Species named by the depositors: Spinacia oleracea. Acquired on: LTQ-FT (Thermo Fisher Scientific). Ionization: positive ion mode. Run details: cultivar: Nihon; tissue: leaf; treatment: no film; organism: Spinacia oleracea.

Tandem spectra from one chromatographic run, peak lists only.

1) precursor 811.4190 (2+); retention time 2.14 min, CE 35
mz = 736.5689; rel = 1000
mz = 680.4952; rel = 380
mz = 679.7495; rel = 361
mz = 666.0585; rel = 205
mz = 1164.5042; rel = 198
mz = 722.6057; rel = 192
mz = 788.0991; rel = 151
mz = 737.4229; rel = 131
mz = 1165.4456; rel = 131
mz = 1221.4703; rel = 101

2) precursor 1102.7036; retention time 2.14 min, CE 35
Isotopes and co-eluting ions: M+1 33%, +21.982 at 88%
mz = 666.2859; rel = 1000
mz = 665.2615; rel = 736
mz = 1044.2983; rel = 411
mz = 1084.5417; rel = 298
mz = 648.2735; rel = 283
mz = 647.2303; rel = 191
mz = 892.3903; rel = 145
mz = 607.3275; rel = 143
mz = 486.1901; rel = 134
mz = 485.2272; rel = 103

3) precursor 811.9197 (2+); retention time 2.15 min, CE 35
mz = 680.4493; rel = 1000
mz = 737.5182; rel = 987
mz = 736.6798; rel = 745
mz = 1165.4608; rel = 250
mz = 788.5735; rel = 247
mz = 666.2056; rel = 198
mz = 681.4670; rel = 184
mz = 1166.4451; rel = 181
mz = 722.7667; rel = 178
mz = 723.4776; rel = 176

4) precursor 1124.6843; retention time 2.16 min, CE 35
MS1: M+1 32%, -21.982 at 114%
mz = 1066.5156; rel = 1000
mz = 1065.5645; rel = 520
mz = 1106.5393; rel = 245
mz = 1105.5220; rel = 109
mz = 995.5408; rel = 87
mz = 1067.6145; rel = 77
mz = 1038.6061; rel = 62
mz = 994.5901; rel = 53
mz = 1037.5375; rel = 37
mz = 864.4268; rel = 34

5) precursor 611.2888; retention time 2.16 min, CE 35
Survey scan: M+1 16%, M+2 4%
mz = 449.2125; rel = 1000
mz = 398.1942; rel = 768
mz = 448.2460; rel = 459
mz = 397.1794; rel = 364
mz = 578.2040; rel = 249
mz = 450.1907; rel = 199
mz = 399.1898; rel = 133
mz = 366.2049; rel = 125
mz = 195.1635; rel = 114
mz = 437.1750; rel = 111

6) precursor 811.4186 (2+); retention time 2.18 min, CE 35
mz = 736.9681; rel = 1000
mz = 680.0282; rel = 832
mz = 736.2453; rel = 443
mz = 666.1144; rel = 312
mz = 1165.4404; rel = 237
mz = 788.2814; rel = 226
mz = 1164.4603; rel = 194
mz = 680.9395; rel = 192
mz = 722.9397; rel = 176
mz = 1222.4480; rel = 150

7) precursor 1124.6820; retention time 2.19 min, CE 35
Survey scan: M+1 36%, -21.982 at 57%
mz = 1066.5685; rel = 1000
mz = 1106.5791; rel = 245
mz = 1065.7651; rel = 224
mz = 1067.6200; rel = 87
mz = 995.5504; rel = 78
mz = 1038.5763; rel = 64
mz = 1105.8123; rel = 46
mz = 864.4257; rel = 35

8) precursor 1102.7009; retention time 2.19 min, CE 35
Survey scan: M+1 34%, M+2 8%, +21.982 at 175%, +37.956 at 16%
mz = 666.2645; rel = 1000
mz = 665.2527; rel = 820
mz = 1084.4774; rel = 302
mz = 648.2972; rel = 284
mz = 647.2475; rel = 242
mz = 1044.3838; rel = 237
mz = 486.2994; rel = 171
mz = 485.3427; rel = 150
mz = 607.1047; rel = 91
mz = 893.3876; rel = 90

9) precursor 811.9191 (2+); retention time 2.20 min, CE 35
mz = 737.1028; rel = 1000
mz = 680.1141; rel = 452
mz = 680.8041; rel = 297
mz = 666.5357; rel = 293
mz = 1165.4500; rel = 203
mz = 737.9645; rel = 143
mz = 722.7409; rel = 135
mz = 736.2208; rel = 129
mz = 723.5903; rel = 118
mz = 1166.4526; rel = 117

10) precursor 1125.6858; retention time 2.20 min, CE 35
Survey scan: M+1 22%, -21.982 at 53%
mz = 1067.5703; rel = 1000
mz = 1066.6458; rel = 531
mz = 1107.5433; rel = 306
mz = 1068.6012; rel = 86
mz = 1106.5067; rel = 82
mz = 996.5966; rel = 77
mz = 1039.5577; rel = 68
mz = 1097.5447; rel = 55
mz = 1065.3792; rel = 39
mz = 995.5468; rel = 37

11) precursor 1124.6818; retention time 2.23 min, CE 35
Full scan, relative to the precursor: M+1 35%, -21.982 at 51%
mz = 1066.5400; rel = 1000
mz = 1065.5331; rel = 439
mz = 1106.5662; rel = 271
mz = 1105.5466; rel = 96
mz = 1067.6047; rel = 88
mz = 995.5465; rel = 71
mz = 1038.6240; rel = 49
mz = 994.4666; rel = 42
mz = 1096.5309; rel = 33
mz = 1107.5326; rel = 33

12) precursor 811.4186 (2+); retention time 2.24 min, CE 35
mz = 736.6000; rel = 1000
mz = 680.4799; rel = 518
mz = 679.7203; rel = 327
mz = 666.1329; rel = 262
mz = 737.4742; rel = 210
mz = 1164.4744; rel = 185
mz = 722.6509; rel = 175
mz = 1165.4335; rel = 166
mz = 788.0641; rel = 131
mz = 1065.4019; rel = 90

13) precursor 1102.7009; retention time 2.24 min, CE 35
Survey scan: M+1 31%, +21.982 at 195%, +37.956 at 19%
mz = 666.2208; rel = 1000
mz = 665.1685; rel = 667
mz = 1044.3401; rel = 328
mz = 1084.4304; rel = 316
mz = 648.3480; rel = 259
mz = 486.1775; rel = 168
mz = 647.1520; rel = 154
mz = 892.4724; rel = 140
mz = 485.1764; rel = 125
mz = 608.2393; rel = 121

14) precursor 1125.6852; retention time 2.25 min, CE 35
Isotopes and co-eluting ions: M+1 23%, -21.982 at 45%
mz = 1067.6135; rel = 1000
mz = 1066.8031; rel = 515
mz = 1107.5764; rel = 339
mz = 1106.5945; rel = 98
mz = 996.5284; rel = 91
mz = 1066.0623; rel = 90
mz = 1068.6924; rel = 80
mz = 995.4971; rel = 53
mz = 1039.5427; rel = 53
mz = 865.4753; rel = 41

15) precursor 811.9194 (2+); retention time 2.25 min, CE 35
mz = 737.3998; rel = 1000
mz = 736.6863; rel = 628
mz = 680.8359; rel = 594
mz = 680.0786; rel = 483
mz = 723.1723; rel = 303
mz = 1165.4690; rel = 223
mz = 788.7025; rel = 199
mz = 666.2148; rel = 175
mz = 1166.4484; rel = 172
mz = 666.8779; rel = 163

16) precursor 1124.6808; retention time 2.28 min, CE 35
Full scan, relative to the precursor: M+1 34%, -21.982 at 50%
mz = 1066.5894; rel = 1000
mz = 1065.8007; rel = 519
mz = 1106.5991; rel = 302
mz = 1105.6599; rel = 97
mz = 995.5276; rel = 95
mz = 1067.5591; rel = 82
mz = 1038.5391; rel = 69
mz = 1096.5701; rel = 41
mz = 994.4985; rel = 38
mz = 864.4949; rel = 30

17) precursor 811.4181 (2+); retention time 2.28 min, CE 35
mz = 736.5645; rel = 1000
mz = 680.0676; rel = 664
mz = 737.4805; rel = 175
mz = 1164.4607; rel = 161
mz = 1165.4337; rel = 156
mz = 788.1223; rel = 151
mz = 666.4682; rel = 128
mz = 665.8021; rel = 118
mz = 680.9691; rel = 109
mz = 1221.4846; rel = 105

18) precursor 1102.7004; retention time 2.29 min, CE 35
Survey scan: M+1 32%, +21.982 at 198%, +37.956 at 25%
mz = 666.2377; rel = 1000
mz = 665.2050; rel = 770
mz = 1044.2129; rel = 417
mz = 1084.4153; rel = 333
mz = 647.1962; rel = 295
mz = 648.2671; rel = 231
mz = 486.3170; rel = 197
mz = 504.3697; rel = 119
mz = 892.3359; rel = 105
mz = 485.4009; rel = 100

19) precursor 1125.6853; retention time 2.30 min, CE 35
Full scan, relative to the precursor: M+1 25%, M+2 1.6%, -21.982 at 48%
mz = 1067.6035; rel = 1000
mz = 1066.7996; rel = 408
mz = 1107.5676; rel = 284
mz = 996.5499; rel = 81
mz = 1039.5811; rel = 61
mz = 1068.7042; rel = 60
mz = 1106.5890; rel = 54
mz = 1065.9994; rel = 48
mz = 995.5492; rel = 44
mz = 1097.5366; rel = 37

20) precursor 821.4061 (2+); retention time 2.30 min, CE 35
mz = 682.1962; rel = 1000
mz = 668.4210; rel = 989
mz = 1226.4299; rel = 759
mz = 804.2661; rel = 731
mz = 1227.4825; rel = 598
mz = 1169.4568; rel = 594
mz = 677.2047; rel = 516
mz = 733.4849; rel = 469
mz = 799.0440; rel = 409
mz = 478.1507; rel = 398

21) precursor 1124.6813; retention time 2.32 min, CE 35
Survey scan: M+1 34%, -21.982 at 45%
mz = 1066.6587; rel = 1000
mz = 1066.0031; rel = 417
mz = 1106.5625; rel = 336
mz = 995.5181; rel = 111
mz = 1067.6465; rel = 94
mz = 1038.5837; rel = 56
mz = 1096.5070; rel = 41
mz = 864.4508; rel = 40
mz = 994.4041; rel = 31

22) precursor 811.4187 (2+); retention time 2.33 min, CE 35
mz = 736.9944; rel = 1000
mz = 680.1529; rel = 802
mz = 1165.4524; rel = 248
mz = 736.2299; rel = 214
mz = 666.5326; rel = 199
mz = 680.9191; rel = 185
mz = 722.7328; rel = 178
mz = 1164.4346; rel = 150
mz = 788.2183; rel = 146
mz = 1222.4427; rel = 133

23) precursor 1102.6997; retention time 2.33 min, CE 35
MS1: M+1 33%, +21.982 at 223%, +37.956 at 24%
mz = 666.2526; rel = 1000
mz = 665.2411; rel = 700
mz = 1084.5609; rel = 433
mz = 1044.3198; rel = 386
mz = 648.3698; rel = 302
mz = 486.2752; rel = 199
mz = 647.2120; rel = 192
mz = 485.3043; rel = 161
mz = 607.3876; rel = 103
mz = 504.2618; rel = 94

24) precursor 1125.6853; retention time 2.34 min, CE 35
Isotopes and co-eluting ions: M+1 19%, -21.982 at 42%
mz = 1067.6276; rel = 1000
mz = 1107.6139; rel = 286
mz = 1066.8838; rel = 279
mz = 996.5887; rel = 96
mz = 1039.5328; rel = 65
mz = 1068.5774; rel = 64
mz = 1066.0233; rel = 56
mz = 1097.6312; rel = 54
mz = 1106.8278; rel = 47

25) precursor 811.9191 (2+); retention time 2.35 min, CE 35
mz = 736.7403; rel = 1000
mz = 737.4499; rel = 724
mz = 680.1216; rel = 667
mz = 680.9257; rel = 573
mz = 1165.4685; rel = 302
mz = 723.0497; rel = 295
mz = 666.2375; rel = 271
mz = 788.9185; rel = 172
mz = 1166.4788; rel = 147
mz = 666.9898; rel = 146

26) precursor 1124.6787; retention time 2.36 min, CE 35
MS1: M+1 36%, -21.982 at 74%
mz = 1066.6101; rel = 1000
mz = 1065.8110; rel = 345
mz = 1106.6176; rel = 309
mz = 995.5088; rel = 96
mz = 1067.5210; rel = 92
mz = 1038.6112; rel = 67
mz = 1105.7124; rel = 50
mz = 864.4370; rel = 40
mz = 1096.4584; rel = 37

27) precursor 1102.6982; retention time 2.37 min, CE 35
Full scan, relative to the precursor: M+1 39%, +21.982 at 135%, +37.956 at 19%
mz = 666.3095; rel = 1000
mz = 665.2934; rel = 710
mz = 1084.4851; rel = 347
mz = 647.3491; rel = 274
mz = 1044.4656; rel = 252
mz = 648.3604; rel = 245
mz = 486.2039; rel = 180
mz = 485.3078; rel = 128
mz = 607.5328; rel = 120
mz = 893.3097; rel = 91

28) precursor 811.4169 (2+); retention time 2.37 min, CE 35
mz = 736.5847; rel = 1000
mz = 680.5222; rel = 507
mz = 679.7269; rel = 347
mz = 722.6322; rel = 192
mz = 1164.4543; rel = 186
mz = 737.4006; rel = 162
mz = 788.0192; rel = 157
mz = 1165.4985; rel = 147
mz = 665.8235; rel = 122
mz = 666.4931; rel = 120

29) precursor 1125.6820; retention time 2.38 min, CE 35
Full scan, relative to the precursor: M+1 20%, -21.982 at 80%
mz = 1067.5676; rel = 1000
mz = 1066.7209; rel = 532
mz = 1107.6160; rel = 303
mz = 1106.6542; rel = 110
mz = 1065.9780; rel = 105
mz = 996.5786; rel = 97
mz = 1068.6459; rel = 90
mz = 1039.5198; rel = 75
mz = 995.7374; rel = 73
mz = 1097.5664; rel = 46

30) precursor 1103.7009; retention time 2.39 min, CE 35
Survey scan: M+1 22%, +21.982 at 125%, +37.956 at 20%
mz = 666.2319; rel = 1000
mz = 667.2417; rel = 703
mz = 1045.2146; rel = 620
mz = 1085.5427; rel = 525
mz = 648.3611; rel = 372
mz = 665.3024; rel = 308
mz = 486.4808; rel = 206
mz = 647.4856; rel = 173
mz = 649.2571; rel = 169
mz = 633.9666; rel = 158
